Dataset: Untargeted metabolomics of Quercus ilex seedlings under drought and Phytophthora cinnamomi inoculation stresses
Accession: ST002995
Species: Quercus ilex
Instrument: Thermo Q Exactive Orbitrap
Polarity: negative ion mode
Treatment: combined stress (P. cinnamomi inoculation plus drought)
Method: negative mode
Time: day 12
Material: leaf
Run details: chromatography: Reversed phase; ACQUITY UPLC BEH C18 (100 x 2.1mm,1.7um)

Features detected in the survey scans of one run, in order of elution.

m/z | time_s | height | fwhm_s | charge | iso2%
495.1872 | 410 | 8.2e5 | 4 | - | -
902.5642 | 410 | 7.7e5 | 5 | 1 | -
589.2491 | 410 | 6.5e5 | 5 | - | -
481.2286 | 410 | 5.0e5 | 6 | - | -
443.1922 | 410 | 3.8e5 | 7 | - | -
922.5323 | 411 | 3.9e6 | 7 | 1 | 21
521.2598 | 411 | 3.8e6 | 3 | 1 | -
549.2548 | 411 | 1.7e6 | 13 | 1 | -
501.1765 | 411 | 9.0e5 | 3 | - | -
593.2444 | 411 | 3.5e5 | 7 | - | -
613.2287 | 412 | 2.2e6 | 4 | 1 | -
489.1039 | 412 | 5.9e5 | 5 | - | -
655.2599 | 412 | 4.5e5 | 7 | 1 | -
213.1132 | 412 | 4.3e5 | 3 | - | -
359.1498 | 412 | 3.9e5 | 4 | - | -
110.9757 | 412 | 2.5e6 | 3 | - | -
199.0974 | 412 | 2.3e6 | 5 | - | -
631.2394 | 412 | 2.3e6 | 3 | 1 | -
152.9780 | 412 | 1.8e6 | 74 | - | -
519.2077 | 412 | 1.7e6 | 5 | 1 | -
581.3164 | 412 | 1.5e6 | 3 | 1 | -
467.3235 | 412 | 1.1e6 | 3 | - | -
545.2211 | 412 | 9.2e5 | 4 | 1 | -
653.2214 | 412 | 7.2e5 | 3 | - | -
603.2443 | 412 | 5.4e5 | 4 | - | -
599.2741 | 412 | 5.4e5 | 3 | - | -
699.2265 | 412 | 5.2e5 | 3 | - | -
221.0792 | 412 | 4.3e5 | 3 | - | -
567.2652 | 412 | 3.6e5 | 3 | - | -
493.2078 | 413 | 2.0e6 | 4 | 1 | -
551.1766 | 413 | 1.6e6 | 3 | 1 | -
241.1080 | 413 | 1.2e6 | 5 | - | -
587.2497 | 413 | 9.7e5 | 3 | - | -
248.9737 | 413 | 7.5e5 | 151 | - | -
607.2004 | 413 | 7.3e5 | 3 | - | -
505.2266 | 413 | 6.6e5 | 8 | 1 | 87
539.2122 | 413 | 4.9e5 | 4 | - | -
557.2598 | 413 | 4.2e5 | 4 | - | -
639.2499 | 413 | 3.5e5 | 3 | - | -
489.2679 | 414 | 3.7e6 | 5 | 1 | -
577.2109 | 414 | 3.1e6 | 4 | 1 | 66
421.2806 | 414 | 2.9e6 | 5 | 1 | -
561.1948 | 414 | 1.2e6 | 5 | 1 | -
547.2027 | 414 | 9.8e5 | 4 | 1 | -
569.2593 | 414 | 9.1e5 | 3 | - | -
811.3181 | 414 | 8.9e5 | 4 | 1 | -
601.2287 | 414 | 4.9e5 | 11 | - | -
595.1696 | 414 | 3.7e5 | 7 | - | -
641.2809 | 414 | 3.6e5 | 4 | - | -
499.1813 | 415 | 3.1e6 | 5 | 1 | -
110.9757 | 415 | 3.0e6 | 6 | - | -
583.2183 | 415 | 2.9e6 | 4 | 1 | -
112.9818 | 415 | 2.4e6 | 17 | - | -
214.1447 | 415 | 1.5e6 | 3 | - | -
181.0869 | 415 | 1.2e6 | 4 | - | -
555.2448 | 415 | 1.1e6 | 5 | 1 | -
395.1472 | 415 | 9.6e5 | 4 | - | -
377.2903 | 415 | 9.3e5 | 4 | - | -
487.1797 | 415 | 7.8e5 | 6 | - | -
266.9187 | 415 | 7.1e5 | 10 | - | -
623.2322 | 415 | 4.1e5 | 6 | - | -
419.1921 | 416 | 4.1e6 | 4 | 1 | -
577.2862 | 416 | 2.0e6 | 10 | 1 | -
667.2193 | 416 | 1.1e6 | 3 | - | -
621.2159 | 416 | 7.7e5 | 3 | - | -
645.2744 | 416 | 6.3e5 | 5 | 1 | -
599.2340 | 416 | 5.6e5 | 5 | - | -
581.2234 | 416 | 4.7e5 | 4 | - | -
385.1863 | 416 | 4.1e5 | 3 | - | -
647.1962 | 416 | 4.1e5 | 3 | - | -
461.1089 | 416 | 3.8e5 | 3 | - | -
513.1604 | 416 | 3.6e5 | 4 | - | -
579.2660 | 416 | 3.6e5 | 5 | - | -
574.1831 | 417 | 4.1e6 | 4 | 1 | -
557.1636 | 417 | 3.8e6 | 4 | 1 | -
495.1643 | 417 | 2.0e6 | 3 | 1 | -
591.1382 | 417 | 1.6e6 | 4 | 1 | -
585.2541 | 417 | 1.6e6 | 4 | 1 | -
625.2499 | 417 | 1.1e6 | 6 | 1 | -
641.1671 | 417 | 1.0e6 | 5 | 1 | -
625.1512 | 417 | 8.0e5 | 5 | - | -
577.1223 | 417 | 7.9e5 | 4 | - | -
241.1444 | 417 | 7.5e5 | 4 | - | -
522.1828 | 417 | 5.9e5 | 4 | - | -
207.0661 | 417 | 5.9e5 | 5 | - | -
609.1248 | 417 | 5.7e5 | 5 | 1 | -
563.2326 | 417 | 4.4e5 | 6 | 1 | -
515.1757 | 417 | 3.8e5 | 4 | - | -
495.1871 | 417 | 2.7e6 | 4 | 1 | -
481.2078 | 417 | 2.5e6 | 5 | 1 | 24
281.1028 | 417 | 1.8e6 | 4 | - | -
495.2445 | 417 | 1.2e6 | 5 | - | -
595.2006 | 417 | 1.1e6 | 4 | 1 | -
569.3538 | 417 | 1.1e6 | 4 | - | -
467.2133 | 417 | 6.2e5 | 4 | - | -
360.2388 | 417 | 5.0e5 | 3 | - | -
549.1968 | 417 | 5.0e5 | 6 | - | -
563.1741 | 417 | 4.8e5 | 4 | - | -
527.2130 | 417 | 4.6e5 | 5 | - | -
495.1502 | 418 | 3.6e6 | 3 | 1 | -
585.2180 | 418 | 3.3e6 | 3 | 1 | -
489.1037 | 418 | 2.9e6 | 4 | 1 | -
551.2131 | 418 | 2.4e6 | 4 | 1 | -
520.9094 | 418 | 2.0e6 | 11 | 1 | -
405.1763 | 418 | 1.8e6 | 4 | - | -
445.2440 | 418 | 1.7e6 | 4 | 1 | -
529.1918 | 418 | 7.7e5 | 6 | - | -
571.2389 | 418 | 6.5e5 | 5 | - | -
597.2545 | 418 | 5.9e5 | 4 | - | -
531.2440 | 418 | 4.7e5 | 7 | - | -
517.1320 | 418 | 4.6e5 | 3 | - | -
413.1814 | 418 | 4.3e5 | 7 | - | -
557.0908 | 418 | 4.1e5 | 3 | - | -
379.2699 | 418 | 3.6e5 | 7 | - | -
403.1395 | 419 | 2.5e6 | 4 | - | -
653.2442 | 419 | 2.0e6 | 4 | 1 | -
637.2114 | 419 | 1.1e6 | 3 | - | -
440.3126 | 419 | 8.3e5 | 3 | - | -
159.1025 | 419 | 7.0e5 | 3 | - | -
535.2752 | 419 | 6.8e5 | 5 | 1 | -
857.3226 | 419 | 6.2e5 | 3 | 1 | -
615.2076 | 419 | 5.1e5 | 7 | 1 | -
699.2503 | 419 | 4.9e5 | 3 | - | -
597.2193 | 419 | 4.3e5 | 4 | - | -
445.1689 | 420 | 4.0e6 | 5 | 1 | -
591.2060 | 420 | 5.5e5 | 4 | - | -
631.2021 | 420 | 3.5e5 | 5 | - | -
443.1320 | 421 | 3.2e6 | 3 | 1 | -
329.1391 | 421 | 2.5e6 | 3 | - | -
510.2270 | 421 | 2.1e6 | 6 | - | -
551.2706 | 421 | 2.1e6 | 3 | 1 | -
629.1860 | 421 | 8.4e5 | 3 | 1 | -
619.2585 | 421 | 7.7e5 | 4 | 1 | -
435.2234 | 421 | 3.7e5 | 3 | - | -
839.3131 | 421 | 3.7e5 | 7 | - | -
481.2289 | 421 | 3.3e6 | 4 | 1 | -
521.2595 | 421 | 2.7e6 | 4 | 1 | -
549.2161 | 421 | 1.4e6 | 4 | - | -
711.3956 | 421 | 1.3e6 | 3 | 1 | -
507.2779 | 421 | 1.0e6 | 4 | - | -
489.1977 | 421 | 9.8e5 | 12 | 1 | -
613.2289 | 421 | 8.0e5 | 3 | - | -
439.2910 | 421 | 7.9e5 | 4 | - | -
535.2022 | 421 | 7.3e5 | 5 | 1 | -
333.1089 | 421 | 6.5e5 | 3 | - | -
537.2340 | 421 | 6.4e5 | 8 | 1 | -
475.1817 | 421 | 4.2e5 | 5 | - | -
1017.6577 | 422 | 2.3e6 | 4 | 1 | -
939.6417 | 422 | 2.1e6 | 4 | 1 | 48
459.1871 | 422 | 1.9e6 | 4 | 1 | -
519.2436 | 422 | 1.8e6 | 5 | 1 | -
479.1922 | 422 | 1.5e6 | 4 | 1 | -
1035.6165 | 422 | 1.3e6 | 4 | 1 | 29
1001.6415 | 422 | 1.1e6 | 4 | 1 | -
293.0878 | 422 | 8.2e5 | 3 | - | -
587.2325 | 422 | 8.1e5 | 6 | - | -
105.5223 | 422 | 7.5e5 | 2 | - | -
105.5202 | 422 | 7.5e5 | 4 | - | -
1021.6018 | 422 | 6.8e5 | 4 | 1 | -
966.6605 | 422 | 5.7e5 | 4 | 1 | -
659.1963 | 422 | 4.2e5 | 5 | - | -
593.1296 | 423 | 3.6e6 | 4 | 1 | 8
461.2027 | 423 | 3.6e6 | 4 | 1 | -
589.1898 | 423 | 2.0e6 | 4 | 1 | -
619.1794 | 423 | 1.6e6 | 4 | 1 | -
687.3232 | 423 | 6.0e5 | 3 | - | -
643.1834 | 423 | 5.2e5 | 3 | - | -
541.1920 | 423 | 5.1e5 | 6 | - | -
113.5577 | 423 | 4.2e5 | 23 | - | -
657.2765 | 423 | 3.5e5 | 4 | - | -
809.3022 | 424 | 1.7e6 | 4 | 1 | -
637.3415 | 424 | 8.6e5 | 4 | - | -
581.2599 | 424 | 8.3e5 | 3 | - | -
445.2076 | 424 | 7.9e5 | 6 | - | -
557.1809 | 424 | 5.9e5 | 4 | - | -
657.1767 | 424 | 4.9e5 | 5 | - | -
329.0300 | 424 | 3.8e5 | 6 | - | -
497.1807 | 424 | 3.8e5 | 3 | - | -
179.0715 | 424 | 3.7e5 | 7 | - | -
491.2128 | 425 | 3.5e6 | 4 | 1 | -
653.1511 | 425 | 2.5e6 | 4 | 1 | -
569.3538 | 425 | 2.5e6 | 4 | 1 | -
513.1971 | 425 | 2.0e6 | 4 | 1 | -
433.2076 | 425 | 1.4e6 | 5 | - | -
559.2005 | 425 | 1.1e6 | 4 | - | -
547.2392 | 425 | 1.1e6 | 6 | 1 | -
511.2394 | 425 | 1.1e6 | 3 | - | -
583.2181 | 425 | 1.1e6 | 3 | - | -
567.1141 | 425 | 1.0e6 | 3 | - | -
629.2235 | 425 | 8.7e5 | 3 | - | -
509.2413 | 425 | 7.9e5 | 14 | 1 | -
551.2496 | 425 | 7.0e5 | 3 | - | -
627.1903 | 425 | 6.6e5 | 3 | - | -
629.2810 | 425 | 5.6e5 | 4 | - | -
579.2270 | 425 | 4.0e5 | 3 | - | -
413.2672 | 425 | 3.7e5 | 4 | - | -
587.1953 | 426 | 3.2e6 | 4 | 1 | -
251.0899 | 426 | 1.5e6 | 4 | - | -
637.2473 | 426 | 1.1e6 | 3 | - | -
571.1796 | 426 | 1.0e6 | 4 | - | -
319.0771 | 426 | 6.4e5 | 3 | - | -
495.2079 | 426 | 6.0e5 | 3 | - | -
391.2699 | 426 | 4.6e5 | 9 | - | -
511.1806 | 426 | 4.2e5 | 14 | - | -
655.1827 | 426 | 3.9e5 | 3 | - | -
110.9757 | 426 | 3.2e6 | 21 | - | -
531.1139 | 426 | 2.6e6 | 3 | 1 | -
559.1792 | 426 | 2.0e6 | 7 | 1 | -
89.0243 | 426 | 1.3e6 | 251 | - | -
527.1688 | 426 | 1.2e6 | 3 | - | -
589.1686 | 426 | 1.2e6 | 4 | - | -
475.2185 | 426 | 1.1e6 | 7 | 1 | -
617.2599 | 426 | 9.9e5 | 3 | - | -
473.2020 | 426 | 9.5e5 | 5 | 1 | -
490.2088 | 426 | 8.8e5 | 3 | - | -
487.2183 | 426 | 7.7e5 | 6 | - | -
580.4072 | 426 | 6.1e5 | 3 | - | -
495.1503 | 426 | 5.6e5 | 5 | - | -
627.1667 | 426 | 4.5e5 | 7 | - | -
154.9735 | 427 | 3.6e6 | 140 | - | -
223.1338 | 427 | 2.8e6 | 3 | 1 | -
115.9205 | 427 | 2.8e6 | 23 | - | -
429.1762 | 427 | 1.9e6 | 22 | - | -
335.1110 | 427 | 1.6e6 | 3 | - | -
289.1056 | 427 | 1.3e6 | 4 | - | -
549.1582 | 427 | 1.0e6 | 4 | 1 | -
365.1001 | 427 | 8.2e5 | 3 | - | -
357.0929 | 427 | 6.3e5 | 3 | - | -
497.1658 | 428 | 1.6e6 | 4 | 1 | -
583.1662 | 428 | 1.6e6 | 4 | 1 | -
737.1330 | 428 | 1.3e6 | 4 | 1 | -
511.2177 | 428 | 1.0e6 | 7 | 1 | -
273.0767 | 428 | 9.6e5 | 4 | - | -
705.2760 | 428 | 6.4e5 | 4 | 1 | -
553.2286 | 428 | 4.3e5 | 7 | - | -
515.2129 | 428 | 4.3e5 | 4 | - | -
581.2227 | 428 | 4.2e5 | 7 | 1 | -
643.1659 | 429 | 1.5e6 | 4 | 1 | -
501.1976 | 429 | 6.6e5 | 6 | 1 | -
597.2548 | 429 | 6.5e5 | 4 | - | -
531.2231 | 429 | 5.6e5 | 3 | - | -
579.2059 | 429 | 4.2e5 | 6 | - | -
497.2019 | 429 | 4.0e5 | 8 | - | -
599.2703 | 429 | 3.8e5 | 3 | - | -
112.4187 | 429 | 3.7e5 | 7 | - | -
431.1918 | 430 | 2.6e6 | 4 | 1 | -
452.1673 | 430 | 2.3e6 | 4 | 1 | -
529.1685 | 430 | 1.8e6 | 4 | 1 | -
485.1662 | 430 | 1.4e6 | 3 | - | -
243.1600 | 430 | 9.9e5 | 7 | - | -
467.1687 | 430 | 8.9e5 | 4 | - | -
563.1431 | 430 | 8.2e5 | 5 | 1 | -
613.1724 | 430 | 7.0e5 | 3 | - | -
603.2651 | 430 | 5.4e5 | 4 | - | -
517.2286 | 430 | 5.3e5 | 16 | - | -
597.1565 | 430 | 4.9e5 | 3 | - | -
465.1763 | 430 | 4.8e5 | 6 | - | -
405.1761 | 430 | 4.0e5 | 3 | - | -
671.3279 | 430 | 3.7e5 | 7 | - | -
613.2861 | 430 | 2.9e6 | 3 | 1 | -
455.2132 | 430 | 1.2e6 | 3 | - | -
669.2606 | 430 | 1.1e6 | 4 | 1 | -
681.2734 | 430 | 9.1e5 | 3 | 1 | -
655.2818 | 430 | 5.0e5 | 3 | - | -
739.2816 | 430 | 4.6e5 | 5 | - | -
543.2078 | 431 | 3.3e6 | 4 | 1 | -
221.9466 | 431 | 2.5e6 | 49 | - | -
112.9815 | 431 | 2.4e6 | 13 | - | -
635.3255 | 431 | 2.3e6 | 3 | 1 | -
809.3022 | 431 | 1.6e6 | 4 | 1 | -
611.1952 | 431 | 1.3e6 | 3 | - | -
299.1860 | 431 | 1.0e6 | 4 | - | -
619.2600 | 431 | 8.8e5 | 6 | 1 | -
581.1869 | 431 | 7.6e5 | 4 | 1 | -
280.8980 | 431 | 7.5e5 | 25 | - | -
521.3317 | 431 | 7.4e5 | 3 | - | -
523.2002 | 431 | 3.9e5 | 3 | - | -
91.0036 | 432 | 4.0e6 | 12 | - | -
573.2184 | 432 | 2.9e6 | 3 | 1 | -
461.2391 | 432 | 1.2e6 | 7 | 1 | -
465.1974 | 432 | 5.3e5 | 3 | - | -
201.1131 | 433 | 1.7e6 | 4 | - | -
445.2075 | 433 | 1.6e6 | 4 | 1 | -
537.2186 | 433 | 1.5e6 | 3 | 1 | 22
236.0961 | 433 | 1.3e6 | 4 | - | -
515.2492 | 433 | 1.1e6 | 3 | 1 | -
627.2652 | 433 | 1.0e6 | 9 | 1 | -
576.1986 | 433 | 7.0e5 | 5 | - | -
583.2384 | 433 | 6.4e5 | 7 | 1 | -
496.2087 | 433 | 5.0e5 | 8 | - | -
569.2234 | 433 | 5.0e5 | 4 | - | -
479.2135 | 433 | 4.2e5 | 7 | - | -
523.2386 | 433 | 3.9e5 | 5 | - | -
589.2498 | 434 | 4.1e6 | 7 | 1 | -
543.1845 | 434 | 1.3e6 | 5 | 1 | -
657.2378 | 434 | 1.3e6 | 6 | 1 | -
503.2134 | 434 | 9.1e5 | 4 | - | -
477.2339 | 434 | 6.8e5 | 12 | 1 | -
577.1592 | 434 | 5.2e5 | 6 | 1 | -
627.1886 | 434 | 5.1e5 | 4 | - | -
579.3022 | 434 | 4.6e5 | 8 | - | -
481.1856 | 434 | 4.5e5 | 5 | - | -
529.2273 | 434 | 4.2e5 | 10 | 1 | -
519.2078 | 435 | 3.6e6 | 6 | 1 | -
795.2866 | 435 | 1.8e6 | 4 | 1 | -
603.1899 | 435 | 1.7e6 | 4 | - | -
587.1952 | 435 | 8.6e5 | 7 | 1 | -
601.2281 | 435 | 4.8e5 | 4 | - | -
463.2551 | 435 | 4.7e5 | 5 | 1 | -
587.1740 | 435 | 4.4e5 | 4 | - | -
373.1501 | 435 | 3.8e6 | 3 | 1 | -
545.2233 | 435 | 1.8e6 | 4 | 1 | -
441.1377 | 435 | 1.7e6 | 3 | 1 | -
223.1338 | 435 | 1.4e6 | 7 | - | -
525.2336 | 435 | 9.8e5 | 4 | - | -
575.2322 | 435 | 6.0e5 | 3 | - | -
725.2238 | 435 | 3.5e5 | 3 | - | -
611.2702 | 436 | 1.2e6 | 3 | 1 | -
531.1139 | 436 | 1.2e6 | 7 | 1 | -
195.0661 | 436 | 8.9e5 | 4 | - | -
603.2651 | 436 | 6.8e5 | 4 | - | -
615.2652 | 436 | 6.0e5 | 3 | - | -
533.2600 | 436 | 5.7e5 | 4 | - | -
471.1505 | 436 | 5.0e5 | 3 | - | -
743.1806 | 436 | 3.9e5 | 3 | - | -
520.9095 | 437 | 3.2e6 | 17 | 1 | -
589.2120 | 437 | 1.1e6 | 4 | 1 | -
475.2182 | 437 | 1.0e6 | 4 | 1 | -
595.2394 | 437 | 8.9e5 | 3 | - | -
475.2886 | 437 | 8.3e5 | 3 | - | -
441.1917 | 437 | 8.1e5 | 4 | - | -
505.2292 | 437 | 7.8e5 | 5 | - | -
423.0721 | 437 | 7.7e5 | 3 | - | -
248.9710 | 437 | 7.0e5 | 74 | - | -
226.9274 | 437 | 6.9e5 | 32 | - | -
549.2337 | 437 | 6.6e5 | 2 | - | -
241.1446 | 437 | 4.4e5 | 7 | - | -
561.2162 | 438 | 3.4e6 | 4 | 1 | -
593.1298 | 438 | 3.3e6 | 4 | 1 | -
565.2494 | 438 | 2.1e6 | 4 | 1 | -
521.2023 | 438 | 1.0e6 | 3 | 1 | -
216.9282 | 438 | 7.3e5 | 19 | - | -
545.2001 | 438 | 7.0e5 | 4 | - | -
599.2335 | 438 | 5.9e5 | 3 | - | -
707.1220 | 438 | 5.2e5 | 5 | - | -
549.2548 | 438 | 5.1e5 | 7 | - | -
579.2445 | 438 | 4.6e5 | 2 | - | -
309.1339 | 438 | 4.2e5 | 3 | - | -
633.2368 | 438 | 4.1e5 | 6 | - | -
639.1354 | 438 | 3.7e5 | 4 | - | -
112.9815 | 439 | 2.5e6 | 27 | - | -
491.2838 | 439 | 2.2e6 | 9 | 1 | -
775.3178 | 439 | 6.0e5 | 5 | 1 | -
457.2078 | 439 | 4.8e5 | 5 | - | -
509.2414 | 439 | 4.0e5 | 6 | - | -
423.2963 | 440 | 2.6e6 | 5 | 1 | -
445.2440 | 440 | 1.9e6 | 3 | 1 | -
101.9336 | 440 | 1.8e6 | 21 | - | -
232.9442 | 440 | 1.6e6 | 32 | - | -
266.9188 | 440 | 1.3e6 | 17 | - | -
254.9263 | 440 | 1.2e6 | 19 | - | -
669.2607 | 440 | 6.7e5 | 3 | - | -
415.1969 | 440 | 6.1e5 | 6 | - | -
573.2548 | 440 | 5.8e5 | 5 | - | -
513.2321 | 440 | 5.8e5 | 7 | - | -
553.2287 | 440 | 5.6e5 | 5 | - | -
209.0946 | 440 | 5.4e5 | 5 | - | -
701.2804 | 440 | 4.5e5 | 5 | 1 | -
809.3027 | 440 | 3.7e5 | 3 | - | -
115.9205 | 440 | 2.9e6 | 16 | - | -
257.0818 | 440 | 1.4e6 | 3 | - | -
371.0744 | 440 | 1.3e6 | 3 | - | -
483.1855 | 440 | 8.1e5 | 8 | - | -
515.2128 | 440 | 5.2e5 | 5 | - | -
651.1348 | 440 | 4.5e5 | 4 | - | -
489.2679 | 441 | 3.9e6 | 3 | 1 | -
373.1500 | 441 | 3.1e6 | 4 | - | -
421.2805 | 441 | 2.9e6 | 3 | 1 | -
663.2627 | 441 | 1.7e6 | 4 | 1 | -
623.1403 | 441 | 1.1e6 | 3 | 1 | -
243.1599 | 441 | 1.1e6 | 6 | - | -
693.2764 | 441 | 8.2e5 | 3 | - | -
375.2744 | 441 | 5.7e5 | 5 | - | -
731.2503 | 441 | 5.1e5 | 3 | - | -
441.1374 | 442 | 1.4e6 | 4 | 1 | -
551.2698 | 442 | 1.1e6 | 4 | 1 | -
619.2574 | 442 | 5.5e5 | 6 | - | -
653.2648 | 442 | 3.8e5 | 3 | - | -
635.3257 | 442 | 3.7e5 | 8 | - | -
579.1382 | 443 | 4.0e6 | 4 | 1 | 12
524.1981 | 443 | 3.3e6 | 4 | 1 | -
110.9756 | 443 | 2.8e6 | 4 | - | -
339.0927 | 443 | 2.2e6 | 3 | - | -
167.1078 | 443 | 1.9e6 | 4 | - | -
573.1848 | 443 | 1.6e6 | 4 | 1 | -
505.2082 | 443 | 1.5e6 | 4 | 1 | -
535.2192 | 443 | 1.4e6 | 6 | 1 | -
126.8041 | 443 | 1.4e6 | 4 | - | -
637.1653 | 443 | 9.8e5 | 4 | 1 | -
1037.4056 | 443 | 6.5e5 | 3 | - | -
